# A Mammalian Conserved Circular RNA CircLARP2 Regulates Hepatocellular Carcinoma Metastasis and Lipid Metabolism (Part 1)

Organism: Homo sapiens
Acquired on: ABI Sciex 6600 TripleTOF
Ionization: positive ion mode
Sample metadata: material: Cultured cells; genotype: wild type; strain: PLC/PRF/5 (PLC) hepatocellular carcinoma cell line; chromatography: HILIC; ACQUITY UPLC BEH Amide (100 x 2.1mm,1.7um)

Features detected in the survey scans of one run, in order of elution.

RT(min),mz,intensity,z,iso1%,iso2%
4.87,940.865,5.1e3,-,-,-
4.87,457.938,3.9e3,-,-,-
4.87,943.829,3.8e3,-,-,-
4.87,880.830,3.7e3,-,-,-
4.87,479.018,3.5e3,-,-,-
4.87,1081.753,3.4e3,1,44,-
4.87,1034.868,3.3e3,-,-,-
4.87,808.927,3.3e3,-,-,-
4.87,1177.738,3.2e3,-,-,-
4.87,653.901,2.9e3,-,-,-
4.87,193.400,2.7e3,-,-,-
4.87,1173.760,2.6e3,-,-,-
4.87,945.826,2.5e3,-,-,-
4.87,1040.839,2.4e3,-,-,-
4.88,646.934,2.2e4,-,-,-
4.88,413.024,2.0e4,1,18,26
4.88,879.831,1.4e4,1,31,71
4.88,551.919,1.4e4,1,31,61
4.88,804.930,1.3e4,1,44,65
4.88,744.921,1.2e4,1,38,-
4.88,706.953,1.0e4,-,-,-
4.88,608.979,8.9e3,1,27,-
4.88,574.994,8.5e3,-,-,-
4.88,977.807,7.9e3,-,-,-
4.88,838.919,6.2e3,1,36,77
4.88,707.966,6.1e3,-,-,-
4.88,166.056,5.2e3,-,-,-
4.88,1075.786,4.5e3,1,42,-
4.88,786.834,4.3e3,-,-,-
4.88,847.849,4.0e3,-,-,-
4.88,1038.846,3.3e3,-,-,-
4.88,942.860,3.3e3,-,-,-
4.88,868.923,2.8e3,1,66,64
4.88,429.882,2.6e3,-,-,-
4.88,654.895,2.5e3,-,-,-
4.88,298.945,2.4e3,-,-,-
4.88,224.005,2.3e3,-,-,-
4.88,810.907,2.3e3,-,-,-
4.89,544.985,1.6e4,1,18,40
4.89,119.048,9.7e3,-,-,-
4.89,797.993,9.2e3,1,24,54
4.89,357.964,7.2e3,-,-,-
4.89,708.954,6.2e3,1,44,-
4.89,838.910,5.8e3,1,38,82
4.89,842.884,5.8e3,-,-,-
4.89,845.848,4.3e3,-,-,-
4.89,844.884,3.9e3,-,-,-
4.89,936.883,3.7e3,1,39,86
4.89,861.986,3.5e3,-,-,-
4.89,710.928,3.1e3,-,-,-
4.89,703.994,3.1e3,-,-,-
4.89,527.207,3.0e3,-,-,-
4.89,576.995,3.0e3,-,-,-
4.89,602.041,2.9e3,-,-,-
4.89,770.946,2.6e3,-,-,-
4.89,632.057,2.5e3,-,-,-
4.89,672.974,2.5e3,-,-,-
4.89,257.196,2.3e3,-,-,-
4.89,612.948,2.3e3,-,-,-
4.90,744.911,1.2e4,1,38,54
4.90,648.930,1.1e4,-,-,-
4.90,477.019,8.9e3,1,22,-
4.90,652.906,7.0e3,-,-,-
4.90,700.017,5.8e3,1,25,45
4.90,504.066,5.6e3,-,-,-
4.90,394.928,5.0e3,-,-,-
4.90,347.937,4.6e3,-,-,-
4.90,568.060,4.4e3,-,-,-
4.90,550.956,3.5e3,-,-,-
4.90,261.989,3.0e3,-,-,-
4.90,980.809,3.0e3,-,-,-
4.90,506.065,2.3e3,-,-,-
4.92,123.043,1.6e4,-,-,-
4.92,356.969,1.0e4,-,-,-
4.92,647.941,6.5e3,-,-,-
4.92,450.983,4.7e3,-,-,-
4.92,495.862,4.7e3,-,-,-
4.92,279.110,4.2e3,-,-,-
4.92,821.793,2.9e3,-,-,-
4.92,944.841,2.4e3,-,-,-
4.92,268.140,2.3e3,-,-,-
4.93,118.085,1.7e4,-,-,-
4.93,691.815,7.2e3,-,-,-
4.93,397.887,6.9e3,-,-,-
4.93,91.053,4.5e3,-,-,-
4.93,693.813,4.2e3,-,-,-
4.93,420.963,3.0e3,-,-,-
4.93,595.835,2.8e3,-,-,-
4.94,299.909,1.9e4,-,-,-
4.94,397.109,1.4e4,-,-,-
4.94,438.029,9.6e3,-,-,-
4.94,147.043,9.6e3,-,-,-
4.94,633.983,6.2e3,-,-,-
4.94,806.803,6.0e3,-,-,-
4.94,710.822,5.8e3,-,-,-
4.94,593.840,5.2e3,-,-,-
4.94,301.906,4.6e3,-,-,-
4.94,904.780,3.5e3,-,-,-
4.94,865.856,2.3e3,-,-,-
4.95,437.972,2.2e4,-,-,-
4.95,471.952,2.0e4,-,-,-
4.95,275.999,2.0e4,-,-,-
4.95,573.902,1.7e4,-,-,-
4.95,375.975,1.5e4,-,-,-
4.95,571.926,1.4e4,-,-,-
4.95,692.849,1.3e4,-,-,-
4.95,431.033,1.3e4,-,-,-
4.95,708.824,1.1e4,-,-,-
4.95,475.926,8.8e3,-,-,-
4.95,575.901,8.8e3,-,-,-
4.95,724.961,8.3e3,-,-,-
4.95,495.028,8.0e3,-,-,-
4.95,614.843,7.4e3,-,-,-
4.95,439.969,6.6e3,-,-,-
4.95,274.908,5.5e3,-,-,-
4.95,630.962,5.4e3,-,-,-
4.95,535.949,5.0e3,-,-,-
4.95,731.898,4.2e3,-,-,-
4.95,673.876,3.6e3,-,-,-
4.95,732.902,3.3e3,-,-,-
4.95,84.910,2.4e3,-,-,-
4.96,580.897,2.2e4,-,-,-
4.96,421.996,1.6e4,-,-,-
4.96,400.919,1.2e4,-,-,-
4.96,279.973,9.1e3,-,-,-
4.96,126.020,8.0e3,-,-,-
4.96,504.059,7.3e3,-,-,-
4.96,637.952,7.1e3,-,-,-
4.96,422.056,6.7e3,-,-,-
4.97,522.008,2.0e4,-,-,-
4.97,324.078,1.8e4,-,-,-
4.97,525.978,1.7e4,-,-,-
4.97,563.928,1.5e4,-,-,-
4.97,185.958,9.2e3,-,-,-
4.97,429.217,6.8e3,-,-,-
4.97,621.980,6.3e3,-,-,-
4.97,145.049,6.2e3,-,-,-
4.99,808.936,2.0e4,-,-,-
4.99,406.023,2.0e4,-,-,-
4.99,506.032,1.7e4,1,17,-
4.99,890.938,1.6e4,-,-,-
4.99,510.006,1.6e4,-,-,-
4.99,349.962,9.3e3,-,-,-
4.99,686.013,9.2e3,-,-,-
4.99,144.925,7.9e3,-,-,-
4.99,768.016,7.1e3,-,-,-
4.99,728.930,6.6e3,-,-,-
4.99,513.969,5.8e3,-,-,-
4.99,850.016,5.2e3,-,-,-
4.99,406.082,3.7e3,-,-,-
5.00,956.966,1.7e4,-,-,-
5.00,1038.966,1.1e4,-,-,-
5.00,670.036,1.1e4,-,-,-
5.00,333.989,1.0e4,-,-,-
5.00,169.984,9.1e3,-,-,-
5.00,595.971,8.2e3,-,-,-
5.00,636.116,7.9e3,-,-,-
5.00,472.111,7.9e3,-,-,-
5.00,882.950,7.1e3,-,-,-
5.00,964.950,7.0e3,-,-,-
5.00,554.938,6.7e3,-,-,-
5.00,834.045,6.5e3,-,-,-
5.00,800.951,6.4e3,-,-,-
5.00,636.936,5.9e3,-,-,-
5.00,916.047,5.8e3,-,-,-
5.00,308.047,5.7e3,-,-,-
5.00,756.016,5.0e3,-,-,-
5.00,122.964,3.5e3,-,-,-
5.00,248.026,3.4e3,-,-,-
5.00,309.052,3.1e3,-,-,-
5.00,838.016,2.8e3,-,-,-
5.00,718.118,2.4e3,-,-,-
5.01,494.031,1.8e4,1,20,-
5.01,205.067,1.5e4,-,-,-
5.01,1104.999,1.4e4,1,34,-
5.01,579.997,1.1e4,-,-,-
5.01,554.113,1.0e4,-,-,-
5.01,636.056,9.2e3,1,42,-
5.01,740.042,8.0e3,-,-,-
5.01,658.040,8.0e3,-,-,-
5.01,244.053,7.3e3,-,-,-
5.01,390.108,6.4e3,-,-,-
5.01,727.993,6.1e3,-,-,-
5.01,497.996,6.0e3,-,-,-
5.01,1128.959,4.9e3,-,-,-
5.01,662.000,4.7e3,-,-,-
5.01,251.987,3.9e3,-,-,-
5.01,355.986,3.8e3,-,-,-
5.01,998.047,3.5e3,-,-,-
5.01,554.054,3.5e3,-,-,-
5.01,144.984,2.7e3,-,-,-
5.02,654.059,1.8e4,1,22,-
5.02,408.058,1.0e4,-,-,-
5.02,1186.999,9.6e3,1,34,-
5.02,851.003,9.1e3,2,53,-
5.02,891.999,8.9e3,-,-,-
5.02,1015.013,7.9e3,-,-,-
5.02,996.046,6.0e3,-,-,-
5.02,1056.008,4.9e3,-,-,-
5.02,576.038,4.8e3,-,-,-
